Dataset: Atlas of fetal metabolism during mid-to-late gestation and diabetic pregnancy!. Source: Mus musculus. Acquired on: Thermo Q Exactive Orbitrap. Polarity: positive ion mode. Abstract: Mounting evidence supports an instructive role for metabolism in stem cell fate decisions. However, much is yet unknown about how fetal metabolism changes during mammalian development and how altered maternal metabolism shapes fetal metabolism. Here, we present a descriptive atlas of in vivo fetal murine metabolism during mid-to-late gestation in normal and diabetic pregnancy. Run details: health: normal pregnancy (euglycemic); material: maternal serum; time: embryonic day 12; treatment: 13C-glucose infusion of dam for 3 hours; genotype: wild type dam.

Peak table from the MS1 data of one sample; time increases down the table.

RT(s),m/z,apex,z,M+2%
919,224.128,8.0e3,-,-
919,390.876,7.4e3,-,-
919,156.002,6.7e3,-,-
919,235.977,6.1e3,-,-
919,347.965,5.9e3,-,-
919,118.073,5.5e3,-,-
919,151.086,4.9e3,-,-
919,161.092,4.6e3,-,-
919,445.054,4.3e3,-,-
922,209.068,5.6e4,-,-
922,251.977,2.8e4,-,-
922,212.058,2.6e4,-,-
922,213.094,2.0e4,-,-
922,199.979,9.4e3,-,-
922,450.009,6.9e3,-,-
922,89.071,6.6e3,-,-
922,104.082,6.3e3,-,-
922,229.154,5.6e3,-,-
922,242.157,5.3e3,-,-
922,436.857,5.2e3,-,-
926,193.094,9.3e4,1,-
926,122.081,4.8e4,-,-
926,297.959,4.7e4,-,-
926,274.943,2.2e4,-,-
926,203.052,1.7e4,-,-
926,147.101,6.0e3,-,-
926,200.164,5.6e3,-,-
926,197.153,5.2e3,-,-
926,174.148,5.1e3,-,-
929,452.879,2.5e4,-,-
929,300.922,1.5e4,-,-
929,162.070,1.1e4,-,-
929,434.865,7.9e3,-,-
929,419.891,7.3e3,-,-
929,251.054,7.1e3,-,-
929,185.153,6.5e3,-,-
929,496.868,6.3e3,-,-
929,278.902,4.9e3,-,-
929,394.967,4.7e3,-,-
933,143.039,1.4e5,-,-
933,257.152,2.7e4,-,-
933,284.196,1.5e4,-,-
933,536.861,1.2e4,-,-
933,313.954,9.5e3,-,-
933,102.013,6.7e3,-,-
933,212.078,6.3e3,-,-
933,166.097,5.0e3,-,-
933,415.209,4.4e3,-,-
933,552.833,4.3e3,-,-
933,124.039,3.9e3,-,-
936,194.084,1.8e5,-,-
936,273.959,6.7e4,-,-
936,374.902,4.6e4,1,-
936,117.070,1.0e4,-,-
936,212.071,1.0e4,-,-
936,538.837,8.9e3,-,-
936,142.938,6.2e3,-,-
936,180.002,5.8e3,-,-
936,135.080,5.1e3,-,-
936,356.888,4.9e3,-,-
936,112.076,4.7e3,-,-
940,418.892,3.9e4,-,-
940,384.904,1.1e4,-,-
940,140.959,8.6e3,-,-
940,200.200,6.5e3,-,-
940,275.956,6.2e3,-,-
943,250.050,8.8e4,-,-
943,202.068,4.8e4,1,-
943,195.982,3.2e4,-,-
943,462.881,6.6e3,-,-
943,258.979,6.3e3,-,-
943,344.891,5.2e3,-,-
943,117.091,4.8e3,-,-
943,279.092,4.8e3,-,-
943,445.163,4.6e3,-,-
947,142.948,8.6e4,-,-
947,119.039,7.4e4,-,-
947,219.982,4.1e4,-,-
947,212.177,3.2e4,-,-
947,158.165,3.1e4,-,-
947,438.839,1.5e4,-,-
947,215.076,9.8e3,-,-
947,196.080,9.7e3,-,-
947,212.115,8.7e3,-,-
947,136.061,8.3e3,-,-
947,476.850,7.6e3,-,-
947,208.088,7.3e3,-,-
947,117.066,7.2e3,-,-
947,335.156,6.6e3,-,-
947,201.112,6.6e3,-,-
947,118.073,5.4e3,-,-
947,198.123,5.4e3,-,-
947,216.159,4.6e3,-,-
947,164.136,4.2e3,-,-
950,296.925,3.9e4,-,-
950,340.914,2.9e4,-,-
950,126.052,2.2e4,-,-
950,144.065,1.7e4,-,-
950,180.903,1.3e4,-,-
950,142.026,1.3e4,-,-
950,458.884,1.1e4,-,-
950,212.137,9.8e3,-,-
950,440.874,9.0e3,-,-
950,144.043,6.7e3,-,-
950,118.120,5.7e3,-,-
950,376.889,5.4e3,-,-
950,186.123,5.4e3,-,-
950,181.122,4.6e3,-,-
954,378.873,1.6e4,-,-
954,242.906,1.0e4,-,-
954,122.060,8.3e3,-,-
954,222.946,7.7e3,-,-
954,220.181,7.3e3,-,-
954,522.822,7.3e3,-,-
954,134.081,7.1e3,-,-
954,164.920,6.9e3,-,-
954,121.019,6.5e3,-,-
954,116.107,4.5e3,-,-
954,278.210,4.3e3,-,-
957,422.863,2.0e4,-,-
957,218.042,8.2e3,-,-
957,160.901,7.8e3,-,-
961,212.058,2.3e4,-,-
961,257.152,2.2e4,-,-
961,196.966,1.2e4,-,-
961,78.956,1.1e4,-,-
961,172.169,5.0e3,-,-
961,186.917,5.0e3,-,-
964,144.927,1.6e5,-,-
964,462.855,1.2e4,-,-
964,146.925,1.1e4,-,-
964,266.914,1.0e4,-,-
964,400.855,5.6e3,-,-
964,126.055,5.6e3,-,-
968,164.930,8.1e4,-,-
968,184.919,7.1e4,-,-
968,218.948,3.9e4,-,-
968,250.891,3.5e4,-,-
968,186.911,3.4e4,-,-
968,362.896,2.5e4,-,-
968,406.886,2.3e4,-,-
968,296.050,2.3e4,-,-
968,312.891,1.9e4,-,-
968,362.022,1.6e4,-,-
968,340.040,1.6e4,-,-
968,524.855,1.5e4,-,-
968,262.937,1.5e4,-,-
968,159.995,1.4e4,-,-
968,528.827,1.4e4,-,-
968,204.922,1.3e4,-,-
968,328.909,1.2e4,-,-
968,306.927,1.1e4,-,-
968,384.878,1.0e4,-,-
968,424.022,9.1e3,-,-
968,310.911,8.0e3,-,-
968,608.837,7.9e3,-,-
968,225.966,7.5e3,-,-
968,228.909,7.5e3,-,-
968,190.143,6.0e3,-,-
968,202.933,5.8e3,-,-
968,300.909,5.6e3,-,-
968,255.068,4.6e3,-,-
971,226.904,3.0e4,-,-
971,266.896,1.6e4,-,-
971,334.873,1.6e4,-,-
971,290.883,1.5e4,-,-
971,402.014,1.3e4,-,-
971,284.919,1.3e4,-,-
971,145.018,1.2e4,-,-
971,542.855,1.2e4,-,-
971,396.873,1.1e4,-,-
971,270.893,1.0e4,-,-
971,450.849,9.4e3,-,-
971,306.901,9.3e3,-,-
971,331.930,7.9e3,-,-
971,550.810,7.0e3,-,-
971,300.200,4.7e3,-,-
971,143.070,4.5e3,-,-
971,374.891,4.3e3,-,-
975,150.112,1.1e4,-,-
975,163.029,1.0e4,-,-
978,462.145,6.2e3,-,-
981,216.066,1.3e4,-,-
991,105.042,3.1e5,-,-
991,128.947,2.4e5,-,-
991,250.932,3.3e4,-,-
991,88.978,3.2e4,-,-
994,168.923,2.9e5,-,-
994,168.937,2.7e5,-,-
994,234.880,1.5e5,-,-
994,128.966,1.2e5,-,-
994,274.863,8.1e4,-,-
994,140.971,8.1e4,-,-
994,206.943,5.2e4,-,-
994,180.963,4.4e4,-,-
998,128.933,2.5e5,-,-
998,128.946,2.5e5,-,-
998,128.974,1.5e5,-,-
998,168.935,1.2e5,-,-
998,274.893,1.0e5,-,-
998,790.320,1.0e5,2,-
998,297.055,9.9e4,-,-
998,484.894,8.7e4,-,-
998,86.536,8.4e4,-,-
998,275.032,7.7e4,-,-
998,319.053,7.5e4,-,-
998,127.969,7.2e4,-,-
998,136.021,6.1e4,-,-
998,354.894,5.9e4,-,-
998,106.942,4.6e4,-,-
998,234.869,4.5e4,-,-
998,169.979,4.5e4,-,-
998,295.933,4.2e4,-,-
998,82.027,3.3e4,-,-
1001,696.818,3.4e5,-,-
1001,853.791,3.3e5,-,-
1001,528.854,3.3e5,-,-
1001,147.998,3.2e5,-,-
1001,831.809,3.1e5,-,-
1001,937.774,3.1e5,-,-
1001,211.951,3.0e5,-,-
1001,664.347,2.9e5,2,-
1001,717.328,2.7e5,-,-
1001,128.973,2.6e5,-,-
1001,675.338,2.6e5,2,-
1001,759.320,2.4e5,2,-
1001,720.773,2.3e5,-,-
1001,317.915,2.1e5,-,-
1001,455.863,2.0e5,-,-
1001,79.647,2.0e5,-,-
1001,581.836,1.9e5,-,-
1001,658.772,1.8e5,-,-
1001,398.884,1.7e5,-,-
1001,186.956,1.7e5,-,-
1001,915.792,1.6e5,-,-
1001,885.292,1.6e5,2,-
1001,864.780,1.5e5,-,-
1001,539.845,1.5e5,-,-
1001,413.872,1.4e5,-,-
1001,801.312,1.4e5,-,-
1001,927.285,1.4e5,-,-
1001,749.799,1.4e5,-,-
1001,770.311,1.3e5,2,-
1001,832.311,1.2e5,-,-
1001,466.854,1.1e5,-,-
1001,875.773,1.1e5,-,-
1001,251.943,1.0e5,-,-
1001,72.758,1.0e5,-,-
1001,854.294,1.0e5,-,-
1001,495.881,9.4e4,-,-
1001,969.275,9.2e4,2,-
1001,212.032,8.9e4,-,-
1001,718.800,8.7e4,-,-
1001,917.764,8.5e4,-,-
1001,568.872,8.4e4,-,-
1001,550.835,7.1e4,-,-
1001,950.737,6.8e4,-,-
1001,739.310,6.3e4,-,-
1001,525.898,6.2e4,-,-
1001,560.356,6.0e4,-,-
1001,84.963,5.8e4,-,-
1001,980.266,5.7e4,-,-
1001,441.915,5.4e4,-,-
1001,826.736,5.2e4,-,-
1001,82.089,5.1e4,-,-
1001,73.760,5.0e4,-,-
1001,273.951,4.9e4,-,-
1001,107.641,4.8e4,-,-
1001,212.900,4.7e4,-,-
1001,999.775,4.5e4,-,-
1001,381.099,4.5e4,-,-
1001,74.229,4.5e4,-,-
1001,95.867,4.4e4,-,-
1004,168.953,3.6e5,-,-
1004,506.872,3.1e5,-,-
1004,895.783,3.1e5,1,-
1004,873.800,3.0e5,1,-
1004,782.773,2.7e5,-,-
1004,70.316,2.6e5,-,-
1004,706.338,2.4e5,-,-
1004,633.347,2.4e5,-,-
1004,622.356,2.4e5,2,-
1004,168.951,2.4e5,-,-
1004,497.854,2.3e5,-,-
1004,780.799,2.3e5,-,-
1004,168.939,2.3e5,-,-
1004,990.755,2.2e5,-,-
1004,234.822,2.1e5,-,-
1004,314.901,2.0e5,-,-
1004,592.800,2.0e5,-,-
1004,234.875,2.0e5,-,-
1004,475.872,1.9e5,-,-
1004,979.765,1.8e5,-,-
1004,234.929,1.8e5,-,-
1004,686.329,1.8e5,2,-
1004,591.356,1.8e5,2,-
1004,843.303,1.7e5,2,-
1004,748.329,1.7e5,2,-
1004,665.818,1.7e5,-,-
1004,844.773,1.6e5,-,-
1004,77.204,1.6e5,-,-
1004,707.809,1.6e5,-,-
1004,928.755,1.6e5,-,-
1004,190.953,1.5e5,-,-
1004,728.319,1.5e5,2,-
1004,623.827,1.5e5,-,-
1004,444.872,1.4e5,-,-
1004,602.347,1.4e5,2,-
1004,104.008,1.4e5,-,-
1004,580.365,1.3e5,2,-
1004,644.338,1.3e5,2,-
1004,88.978,1.3e5,-,-
1004,804.754,1.3e5,-,-
1004,957.783,1.2e5,-,-
1004,697.320,1.0e5,-,-
1004,274.857,1.0e5,-,-
1004,812.301,1.0e5,-,-
1004,235.015,1.0e5,-,-
1004,379.915,1.0e5,-,-
1004,274.790,9.6e4,-,-
1004,209.972,9.5e4,-,-
1004,318.918,9.3e4,-,-
1004,874.302,9.2e4,2,-
1004,538.374,9.2e4,2,-
1004,318.748,9.1e4,-,-
1004,318.834,9.0e4,-,-
1004,948.763,8.9e4,-,-
1004,549.365,8.6e4,-,-
1004,234.927,8.5e4,-,-
1004,256.058,8.0e4,-,-
1004,634.818,8.0e4,-,-
1004,296.866,7.7e4,-,-
1004,98.309,7.1e4,-,-
1004,866.755,6.9e4,-,-
1004,74.981,6.7e4,-,-
1004,91.286,6.5e4,-,-
1004,916.293,6.3e4,-,-
1004,234.933,6.3e4,-,-
1004,463.897,5.9e4,-,-
1004,274.815,5.8e4,-,-
1004,274.889,5.8e4,-,-
1004,319.047,5.8e4,-,-
1004,393.862,5.7e4,-,-
1004,959.755,5.6e4,-,-
1004,896.283,5.6e4,2,-
1004,938.275,5.6e4,-,-
1004,75.200,5.5e4,-,-
1004,547.879,4.8e4,-,-
1004,106.973,4.5e4,-,-
1004,603.817,4.2e4,-,-
1004,106.959,4.1e4,-,-
1004,78.426,3.5e4,-,-
1004,91.421,3.2e4,-,-
1004,656.802,2.7e4,-,-
1007,168.886,3.0e5,-,-
1007,168.967,2.9e5,-,-
1007,169.002,2.2e5,-,-
1007,128.962,1.3e5,-,-
1007,168.972,1.1e5,-,-
1007,833.781,1.1e5,-,-
1007,791.789,1.1e5,-,-
1007,420.865,7.5e4,-,-
1007,145.980,6.9e4,-,-
1007,274.884,6.9e4,-,-
1007,296.931,6.5e4,-,-
1007,168.957,6.5e4,-,-
1007,312.906,4.7e4,-,-
1010,128.960,2.3e5,-,-
1010,128.944,1.9e5,-,-
1010,128.964,1.9e5,-,-
1010,234.881,1.2e5,-,-
1010,168.931,9.1e4,-,-
1010,168.962,8.1e4,-,-
1010,713.822,6.2e4,-,-
1010,640.832,6.1e4,-,-
1010,693.815,4.9e4,-,-
1010,330.169,4.8e4,-,-
1013,564.837,1.7e5,-,-
1013,396.847,1.3e5,-,-
1013,626.837,1.2e5,-,-
1013,586.819,8.0e4,-,-
1013,682.824,6.8e4,-,-
1013,629.842,6.7e4,-,-
1013,671.832,6.4e4,-,-
1013,900.765,5.5e4,-,-
1013,808.796,4.2e4,-,-
1013,598.841,4.1e4,-,-
1013,124.097,3.8e4,-,-
1013,544.855,3.6e4,-,-
1013,398.871,3.0e4,-,-
1016,356.855,2.7e5,-,-
1016,374.891,2.3e5,-,-
1016,480.855,2.0e5,-,-
1016,268.901,1.9e5,-,-
1016,418.855,1.8e5,-,-
1016,648.819,1.4e5,-,-
1016,502.837,1.3e5,-,-
1016,458.873,1.2e5,-,-
1016,732.801,1.2e5,-,-
1016,252.889,9.9e4,-,-
